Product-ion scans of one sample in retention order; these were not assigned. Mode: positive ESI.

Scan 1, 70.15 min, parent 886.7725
95.0843 42
97.0999 14
109.0998 28
121.0995 25
123.1152 19
135.1149 25
149.1303 15
184.0704 19
251.2336 15
263.2333 15
265.2491 21
587.4946 99
589.5097 100
601.5101 84

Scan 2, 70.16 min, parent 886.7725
504.3601 15
531.6779 14
532.2811 10
537.5340 20
573.7762 12
577.7385 18
583.6604 12
587.5869 100
589.4935 58
601.5979 74
604.6315 30
827.6935 13
851.9153 19
869.9554 47

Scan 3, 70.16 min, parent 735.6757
95.0843 6
97.0999 20
103.0741 6
111.1153 12
124.9982 4
173.1511 34
184.0705 100
185.0744 14
257.2437 7

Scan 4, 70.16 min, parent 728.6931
184.0707 5
337.2686 14
339.2844 100
365.3005 4
390.2709 16

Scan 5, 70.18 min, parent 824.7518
95.0843 12
109.0998 11
184.0706 100
523.4652 11
524.4674 29
525.4701 27
549.4802 8
550.4818 33
551.4871 35
553.5035 6
577.5092 6
578.5141 20
579.5163 29
765.5681 8

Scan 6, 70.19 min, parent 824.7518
523.5131 28
524.5142 82
525.5029 81
549.5228 27
550.5321 77
551.5582 100
552.5643 23
553.5513 22
577.6239 16
578.5493 73
579.5861 94
765.6528 24
807.1871 7
807.8871 37

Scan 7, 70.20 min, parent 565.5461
95.0843 100
97.0999 74
109.0998 76
111.1154 40
121.0993 18
123.1154 32
135.1150 16
137.1302 18
239.2329 29
282.2751 68
297.2755 16
299.3007 15
310.3058 56
327.3323 17

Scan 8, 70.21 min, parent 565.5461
127.1686 33
137.1695 73
151.1869 25
169.1517 23
239.3036 59
240.2464 30
281.2570 23
282.2743 26
308.3710 82
309.2768 100
315.2708 40
328.2993 25
337.1895 28
555.2961 30

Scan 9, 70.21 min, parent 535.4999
95.0843 100
97.1000 97
109.0997 80
111.1153 60
121.0996 51
123.1150 48
125.1307 20
135.1148 48
137.1304 29
149.1303 28
151.1467 13
219.2074 25
223.2018 14
237.2179 33

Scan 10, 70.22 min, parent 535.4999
155.1673 9
223.1706 28
225.2127 26
237.2626 35
251.2896 15
279.1951 8
281.2877 30
285.2227 16
289.2482 11
299.2664 43
307.3729 36
313.3569 100
327.2532 13
461.5565 14

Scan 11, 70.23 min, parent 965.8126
264.2368 17
271.2043 18
559.8154 19
580.5704 17
661.6183 51
685.6827 19
831.3235 34
868.3551 26
876.6802 17
906.9586 29
911.0157 20
920.8944 21
947.2039 100
948.1199 53

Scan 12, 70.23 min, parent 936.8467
95.0844 99
109.0998 70
119.0839 41
121.0996 56
131.0837 39
133.0993 45
135.1150 54
184.0706 56
283.2592 60
311.2899 100
339.2844 45
589.5106 72
591.5250 46
637.5103 48

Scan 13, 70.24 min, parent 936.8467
503.6013 35
590.6837 37
604.6061 33
628.6764 46
654.5001 100
682.5292 70
684.2216 42
753.8187 55
793.9370 61
805.6465 42
877.6788 50
909.2567 43
919.1444 45
920.0575 42

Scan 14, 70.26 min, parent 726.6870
363.4055 8
364.3035 16
365.1714 8
366.3439 7
425.4312 13
453.3779 100
467.4204 8
537.5532 24
565.6888 27
585.6359 9
666.5068 6
667.5492 13
708.5635 31
709.6401 55

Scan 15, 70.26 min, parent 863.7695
343.3222 21
526.5499 51
534.6182 35
536.6292 16
551.7397 23
552.4484 35
583.5970 100
585.5647 64
592.7209 16
597.6455 76
599.5488 30
609.5054 91
611.5300 54
846.7175 29

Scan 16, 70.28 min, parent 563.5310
93.0688 19
95.0844 100
97.0999 87
107.0843 16
109.0997 53
111.1155 29
121.0996 37
123.1152 26
135.1148 39
137.1301 9
149.1303 15
151.1454 6
163.1469 5
258.2241 5

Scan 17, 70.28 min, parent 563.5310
137.1700 21
233.2202 21
239.2511 89
251.2573 87
265.2535 44
279.2732 34
281.3094 16
289.3058 20
299.2229 27
307.3195 60
313.3495 100
321.2784 30
327.3991 51
489.5563 20

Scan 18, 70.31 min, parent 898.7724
287.2554 4
551.5224 12
575.6200 7
577.5607 100
599.5778 17
601.6541 4
603.6600 5
625.5881 27
863.8054 7
881.7944 82

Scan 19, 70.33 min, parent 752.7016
147.8511 12
154.8707 16
195.1526 24
339.3631 45
425.8727 8
432.4205 100
468.3920 67
549.4271 18
585.4551 45
692.2256 96
726.6692 25
733.7921 31
734.7322 28

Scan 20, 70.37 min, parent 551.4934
93.0688 11
95.0844 100
96.0877 15
97.1000 30
107.0842 7
109.0999 58
110.1032 11
111.1155 8
121.0996 16
122.1030 7
123.1153 27
135.1150 14
136.1185 6
137.1306 11

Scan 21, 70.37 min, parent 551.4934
123.0967 14
137.0823 10
151.1452 7
211.2236 23
212.1965 13
221.2693 14
237.2463 18
238.1951 11
239.1884 100
240.2202 9
265.2021 12
266.2061 22
267.2714 15
495.2567 19

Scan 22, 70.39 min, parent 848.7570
95.0843 15
97.0999 6
109.0998 12
121.0995 9
123.1152 9
135.1149 10
237.2182 6
239.2336 5
247.2387 5
265.2486 18
549.4797 100
575.4950 45
577.5107 46
603.5252 24

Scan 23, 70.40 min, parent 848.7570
549.5613 100
575.5656 35
577.5847 47
603.5929 25
831.8015 22

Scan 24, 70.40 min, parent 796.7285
95.0843 15
109.0997 11
123.1146 6
184.0707 12
211.2031 7
239.2326 13
495.4289 12
523.4642 100
551.4949 54
579.5280 4

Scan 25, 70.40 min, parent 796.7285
417.8770 9
523.5861 100
551.6130 55
575.6847 5
599.7057 10
627.2853 5
684.6906 20
694.5092 21
738.1693 20
752.0056 38
779.9269 13
783.6415 4

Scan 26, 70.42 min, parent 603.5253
93.0688 24
95.0845 100
97.1001 54
107.0843 22
109.0999 67
111.1155 24
121.0997 68
123.1153 26
135.1151 65
149.1305 33
163.1461 13
247.2388 22
265.2492 37
603.5265 58

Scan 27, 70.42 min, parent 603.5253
135.0943 6
149.0706 7
151.1754 4
163.1147 5
247.2398 22
265.2346 100
266.2524 5
321.3052 24
339.2841 24
511.5764 4
529.5601 23
547.6401 7

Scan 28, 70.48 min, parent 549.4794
95.0844 48
97.1000 19
109.0998 32
111.1153 11
121.0995 21
123.1152 21
135.1149 21
137.1305 12
149.1304 10
211.2024 9
237.2179 10
239.2334 7
265.2488 10
549.4797 100

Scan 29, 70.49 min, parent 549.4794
123.0780 31
135.0734 20
137.1158 18
151.1838 17
211.1026 55
219.1957 28
237.1518 89
239.2385 61
247.1249 22
265.2021 100
293.1691 23
313.3102 58
321.3722 21
475.4573 19

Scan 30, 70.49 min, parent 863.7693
311.2655 39
395.4397 13
535.5849 100
537.6472 11
551.7130 24
561.6554 14
564.7670 14
609.7208 65
616.3826 13
621.5509 25
623.6551 12
635.5763 26
699.9526 20
711.6157 13

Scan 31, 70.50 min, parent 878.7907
95.0843 14
109.0998 9
184.0705 100
265.2502 8
575.4952 23
577.5042 22
578.5063 31
579.5114 24
597.4761 24
603.5233 12
604.5225 13
605.5287 12
606.5320 8
625.5103 8

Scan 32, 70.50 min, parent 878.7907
575.5338 14
577.5349 32
578.5768 44
579.6133 43
597.4950 100
599.5233 25
603.4886 14
604.5181 21
605.5510 25
606.6146 18
623.5016 32
625.5393 27
819.6638 16
861.7909 51

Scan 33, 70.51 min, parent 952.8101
91.0530 41
93.0687 43
95.0843 100
107.0842 39
109.0998 72
119.0840 37
121.0996 80
131.0838 49
135.1151 61
603.5260 40
604.5297 71
605.5325 78
652.5276 66
653.5334 97

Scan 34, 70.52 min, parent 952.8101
578.5721 5
603.6193 6
604.5994 18
605.6004 14
629.6198 4
630.5548 6
631.7137 9
651.8794 6
652.5729 15
653.6135 26
917.7814 5
934.8865 9
935.8026 100

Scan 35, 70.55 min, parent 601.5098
95.0845 18
97.1001 6
107.0843 4
109.0999 13
121.0997 10
123.1154 8
135.1151 9
137.1308 4
149.1306 6
163.1461 4
247.2389 4
263.2336 12
265.2493 12
601.5110 100

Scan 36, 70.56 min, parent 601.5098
149.1205 11
163.0989 14
245.1870 23
247.2207 16
263.1946 68
265.2260 67
319.2623 100
321.3710 23
337.2704 16
339.2938 44
509.5264 23
527.5552 63
545.5545 74
583.5576 17

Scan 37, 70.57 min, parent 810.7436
159.9949 34
248.1420 35
340.3223 69
382.0812 45
399.2449 70
430.2178 23
512.1740 24
517.7573 23
534.4836 76
577.9688 27
648.7861 100
711.5787 66
777.2463 34
791.8605 52

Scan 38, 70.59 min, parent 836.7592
311.2471 14
509.5606 100
538.6312 16
564.6394 20
577.6012 14
578.6394 36
581.5734 28
595.5234 11
597.6691 11
778.6405 19
801.8689 15
812.2462 17
819.7484 12
820.8499 13

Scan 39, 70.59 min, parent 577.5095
93.0687 11
95.0844 84
97.1000 37
109.0998 59
111.1154 16
121.0996 35
123.1152 30
135.1150 33
137.1306 14
149.1303 16
239.2334 16
247.2386 11
265.2490 22
577.5099 100

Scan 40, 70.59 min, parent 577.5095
135.0759 10
237.1968 13
238.1924 9
239.2039 49
247.2178 25
265.2289 100
266.2315 11
313.2745 30
319.2669 11
320.2603 16
321.2827 24
339.2807 11
340.2906 14
503.5321 13

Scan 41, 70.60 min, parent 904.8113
95.0843 16
109.0999 9
121.0996 8
135.1151 8
184.0706 100
601.5114 22
602.5164 9
603.5210 33
604.5215 41
605.5291 40
606.5359 13
607.5423 8
623.4918 28
625.5075 14

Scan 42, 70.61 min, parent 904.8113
601.5949 9
603.5997 9
604.5961 9
605.6694 8
623.5494 100
625.5592 41
649.6168 4
887.8287 11

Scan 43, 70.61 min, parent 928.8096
95.0843 72
109.0996 53
121.0995 40
123.1151 27
135.1147 41
265.2490 26
602.5154 36
603.5234 44
604.5300 29
605.5308 38
628.5276 63
629.5352 100
630.5450 45
631.5479 45

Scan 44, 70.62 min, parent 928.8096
599.5913 12
602.5738 8
603.5944 16
604.6058 8
605.6948 9
627.6094 8
628.5770 24
629.6252 29
630.6329 8
631.6106 13
647.6280 16
673.6947 13
893.9487 7
911.8101 100

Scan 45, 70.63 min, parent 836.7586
95.0844 29
97.0999 15
109.0997 21
111.1155 9
123.1152 14
239.2329 12
265.2484 15
523.4648 9
537.4795 98
549.4798 38
563.4943 100
565.5092 16
577.5104 71
591.5255 27

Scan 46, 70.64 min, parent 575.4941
93.0688 18
95.0845 90
97.1001 32
107.0843 16
109.0999 60
111.1155 13
121.0997 44
123.1154 37
135.1151 41
137.1307 20
149.1305 22
163.1461 12
263.2334 19
575.4959 100

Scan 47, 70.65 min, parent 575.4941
135.0637 20
149.0932 13
219.2389 16
237.1991 44
239.2235 27
245.2217 22
263.2093 57
265.2168 56
311.3481 16
313.2877 57
319.2818 100
321.3277 16
339.2775 84
501.5466 28

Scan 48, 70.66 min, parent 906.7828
598.5709 7
599.6116 7
600.5543 9
602.5771 8
604.6593 7
623.5553 50
624.5880 100
625.5537 79
626.5630 46
627.5735 20
650.6120 9
651.6191 8
652.5725 6
890.8693 9

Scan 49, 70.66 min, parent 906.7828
184.0706 100
601.5097 9
602.5135 12
604.5288 6
623.4930 12
624.4950 18
625.5063 4
626.5113 7

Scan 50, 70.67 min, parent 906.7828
597.5743 6
599.5579 8
600.5887 6
601.5814 6
602.6064 7
623.5669 100
624.5503 80
625.5485 50
626.5531 33
627.6494 6
649.5555 9
650.5458 9
651.5969 5
889.8328 8

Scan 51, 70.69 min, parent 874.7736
549.5356 9
551.5524 7
573.5447 9
575.5601 100
577.5702 78
601.5830 78
603.5706 31
629.6823 4
839.8024 11
857.8055 78

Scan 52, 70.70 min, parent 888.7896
95.0844 17
97.1000 9
109.0998 14
121.0996 11
123.1153 8
135.1150 12
149.1304 7
265.2491 16
575.4958 12
589.5103 100
591.5252 11
601.5117 11
603.5260 37
617.5416 13

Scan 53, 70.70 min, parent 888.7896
489.2374 13
561.2814 17
573.4362 22
575.5694 22
589.5485 100
591.5442 18
601.6129 54
603.6395 36
605.5855 26
617.7026 40
623.5312 12
647.3366 31
843.8894 34
872.0070 89

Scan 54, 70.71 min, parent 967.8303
388.1047 44
635.6189 70
655.7752 48
656.8387 48
684.4911 45
701.6700 54
710.5947 39
711.5795 94
908.7726 81
910.9613 41
931.4346 61
932.2904 94
949.1763 100
950.1199 79

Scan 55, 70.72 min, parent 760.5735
184.0932 100
236.1696 11
313.2828 7
385.9254 6
429.5012 14
502.5194 8
504.5399 17
509.3460 6
604.6887 11
672.7733 9
740.8895 13
742.7213 13
743.7384 12
744.7598 9

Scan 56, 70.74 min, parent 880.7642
184.0533 6
576.6256 3
596.5481 3
597.4885 8
598.5969 14
599.6149 15
600.5698 15
601.6493 3
623.6047 8
624.6338 15
625.5584 8
626.6699 5
821.7882 3
880.7626 100

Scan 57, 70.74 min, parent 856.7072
183.9939 13
527.5231 16
545.6261 9
573.6135 10
575.5994 7
577.5750 5
601.5479 100
603.6725 4
839.8456 29

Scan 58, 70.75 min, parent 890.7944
95.0843 34
97.1000 13
109.0997 23
121.0995 26
135.1149 19
265.2489 17
266.2526 16
589.5094 32
590.5140 95
591.5169 100
603.5277 16
604.5289 44
605.5323 40
619.5499 15

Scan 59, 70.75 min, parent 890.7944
562.6251 7
576.5955 8
577.5280 8
589.5513 19
590.5792 78
591.5410 100
593.6454 7
603.6110 15
604.5970 32
605.5657 44
618.6898 8
619.6072 7
872.8484 7
873.8423 70

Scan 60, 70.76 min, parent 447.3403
243.2677 12
245.2771 9
266.9410 10
349.3504 25
371.9035 24
373.4225 40
411.3659 10
429.4753 100
440.1148 23

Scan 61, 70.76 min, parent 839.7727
95.0843 71
109.0998 46
121.0995 30
123.1153 31
131.0838 20
135.1150 20
145.0990 22
159.1145 21
173.1303 21
201.1608 30
215.1765 20
261.2174 48
289.2487 95
313.2480 100

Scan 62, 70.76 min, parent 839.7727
261.2059 31
289.2931 100
499.6985 20
517.6918 65
527.4724 77
528.7920 35
543.3402 24
545.6256 83
555.5899 24
583.6537 60
599.6929 19
774.8873 22
803.9426 34
821.8064 73

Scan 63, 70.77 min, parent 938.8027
91.0532 44
95.0844 95
105.0687 43
109.0999 71
119.0841 48
121.0997 70
133.0996 46
135.1151 58
203.1765 51
339.2848 49
591.5260 97
617.5421 100
625.5107 42
639.5255 66

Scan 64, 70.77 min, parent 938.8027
591.5370 22
601.6517 15
617.5793 28
626.4468 15
627.6868 22
655.6730 20
656.5477 16
657.6508 24
812.9014 15
879.5575 16
904.1278 21
919.8448 26
920.9086 33
921.9569 100

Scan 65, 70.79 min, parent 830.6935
184.0691 100
566.3097 6
689.6002 7

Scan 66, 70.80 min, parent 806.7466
184.1565 63
185.1830 29
267.2529 24
273.1772 16
549.6145 33
624.5331 55
676.4015 18
678.3234 39
688.6211 55
700.9613 17
707.7156 52
724.3568 69
747.5758 24
762.8773 100

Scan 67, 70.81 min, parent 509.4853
127.1106 9
137.0892 8
141.0865 28
155.0763 33
169.1035 15
211.1753 16
229.1078 6
239.2173 9
263.2896 25
269.1983 9
281.2155 100
289.3128 9
307.2525 13
509.4807 76

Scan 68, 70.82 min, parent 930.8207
599.5326 10
603.5721 28
604.5607 11
605.6387 15
625.6278 15
629.5956 20
630.6238 31
631.6006 61
649.5252 42
651.6040 10
895.9502 12
912.9481 13
913.8433 100
930.8185 44

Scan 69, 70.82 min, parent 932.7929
95.0845 6
184.0706 100
600.4896 6
604.5303 7
625.5117 4
626.5096 5
627.5262 7
628.5278 12
649.5082 15
650.5117 27

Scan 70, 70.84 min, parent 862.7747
549.6111 14
563.5361 100
565.6173 4
575.5635 10
577.5219 73
589.5508 57
591.5359 14
603.6032 13
617.5791 8
845.7678 30

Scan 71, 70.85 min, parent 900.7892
551.5544 11
573.6464 4
575.5626 10
577.5743 38
599.5536 12
601.5737 57
603.5809 32
605.6338 12
627.5903 31
629.7130 7
865.8450 15
883.8423 100

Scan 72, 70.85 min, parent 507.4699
95.0844 25
97.1000 100
109.0998 20
111.1155 54
121.0995 7
123.1154 10
125.1310 12
135.1149 5
137.1303 6
149.1310 5
183.1719 9
289.2859 4
307.2949 7
507.4699 91

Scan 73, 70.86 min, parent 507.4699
109.0611 9
121.0764 14
135.0794 17
137.0470 16
149.0662 12
163.0971 9
165.1403 10
177.1828 13
191.1832 8
225.2462 21
241.1847 12
289.2447 48
307.2447 100
507.4753 10

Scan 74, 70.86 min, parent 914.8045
93.0688 26
95.0844 100
97.1000 39
107.0844 23
109.0998 65
111.1157 16
121.0996 50
123.1152 31
135.1150 48
137.1307 18
149.1303 22
602.5134 20
616.5289 22
618.5442 15

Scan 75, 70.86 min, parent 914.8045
588.6353 17
589.4822 12
602.6592 36
604.6354 17
615.5710 15
616.5918 55
617.6571 14
618.7500 19
630.7034 28
633.8153 11
673.7418 15
831.8456 12
897.9487 39
898.9767 100

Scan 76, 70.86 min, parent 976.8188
91.0532 17
93.0688 19
95.0844 42
97.1001 17
105.0685 16
107.0843 15
109.0998 25
119.0841 17
121.0997 29
131.0839 18
135.1151 22
631.5571 100
649.5100 25
677.5401 23

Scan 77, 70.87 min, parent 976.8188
311.1942 5
629.6205 8
631.6223 100
649.5696 10
655.5989 7
677.5988 12
959.8376 36

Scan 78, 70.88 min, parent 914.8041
95.0844 39
97.0999 14
109.0998 27
121.0995 20
123.1153 15
135.1149 19
263.2332 13
265.2490 18
589.5102 15
601.5109 62
603.5251 17
615.5260 100
617.5419 64
629.5410 19

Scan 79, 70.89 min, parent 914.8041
373.6708 23
587.5553 16
589.6968 17
600.5138 19
601.7353 67
615.5042 84
616.7106 33
617.6955 39
626.5223 15
629.8614 20
845.9875 22
879.9652 16
896.9935 19
897.9353 100

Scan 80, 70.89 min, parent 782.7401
483.5287 41
502.4888 40
509.4203 89
523.4557 22
536.4218 30
537.5795 100
551.7109 29
602.7255 42
723.6259 86
724.4597 55
739.4701 35
764.6851 87
765.8329 88
768.4674 26

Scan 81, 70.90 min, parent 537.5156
95.0844 100
97.0999 70
98.1034 8
99.1156 13
109.0997 58
111.1152 31
112.1180 10
123.1152 42
125.1304 10
137.1305 24
239.2334 36
257.2436 11
282.2757 15
297.2742 16

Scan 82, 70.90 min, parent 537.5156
141.1522 14
151.1828 6
155.1956 8
167.1777 6
179.1802 7
183.1817 9
225.2370 34
239.2280 18
263.2379 9
266.1324 6
281.2829 51
283.2911 4
297.3354 15
537.5162 100

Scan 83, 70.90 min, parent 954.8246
91.0531 35
93.0686 42
95.0843 100
97.1000 36
105.0684 31
107.0842 33
109.0998 61
119.0838 29
121.0995 71
122.1029 20
123.1151 30
133.0994 28
135.1149 55
149.1302 22

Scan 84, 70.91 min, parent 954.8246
603.6077 8
604.5798 16
605.5695 15
653.6398 6
654.6172 23
655.6237 28
919.9237 5
936.8853 20
937.8489 100

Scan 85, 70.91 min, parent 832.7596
184.0008 100
185.0110 22
561.6243 30
574.6206 22
575.7235 21
576.5142 26
577.4433 16
578.4540 33
580.4911 17
587.6187 18
603.5826 18
618.7595 13
649.4747 16
815.8851 40

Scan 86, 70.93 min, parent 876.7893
95.0844 13
97.1000 6
109.0998 11
121.0996 7
123.1152 5
135.1150 6
149.1303 4
239.2334 6
247.2386 4
265.2489 15
577.5106 100
603.5258 44

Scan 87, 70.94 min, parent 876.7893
577.5381 100
603.5566 41
859.7258 19

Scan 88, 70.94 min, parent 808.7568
184.1902 32
241.2367 31
537.3898 75
541.4582 100
549.2888 81
551.5409 34
555.6381 61
565.5383 60
599.7878 41
749.7542 33
750.7112 45
770.4231 36
803.3923 83
806.6921 56

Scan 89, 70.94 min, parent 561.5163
95.0844 32
97.1000 100
109.0998 31
111.1154 57
121.0996 14
123.1153 14
125.1307 12
135.1148 13
137.1302 7
149.1310 8
219.2088 6
237.2175 8
307.2950 7
561.5217 80

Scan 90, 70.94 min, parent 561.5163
121.1545 10
135.0466 20
137.0903 10
149.0987 17
151.1476 9
163.1521 10
191.1621 12
219.1923 13
263.2602 11
281.2662 9
289.2362 36
295.3077 17
305.2547 11
307.2521 100

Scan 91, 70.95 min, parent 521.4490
95.0843 79
97.0999 33
109.0998 51
111.1153 19
121.0995 36
123.1152 30
135.1148 34
137.1306 18
149.1304 14
183.1713 9
211.2025 14
219.2074 9
237.2178 11
521.4479 100

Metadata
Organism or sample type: Homo sapiens
Acquired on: LTQ Orbitrap Velos
Run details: treatment: mock infection; strain: Calu-3; time: 24 h; material: cultured lung cells, lipid extract; method: lipidomics LC-MS/MS, positive mode, C18 column, LTQ Orbitrap Velos; extract: MPLEx chloroform/methanol, organic phase (lipids)
Title: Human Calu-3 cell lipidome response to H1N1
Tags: omics, lipidomics, H7N9
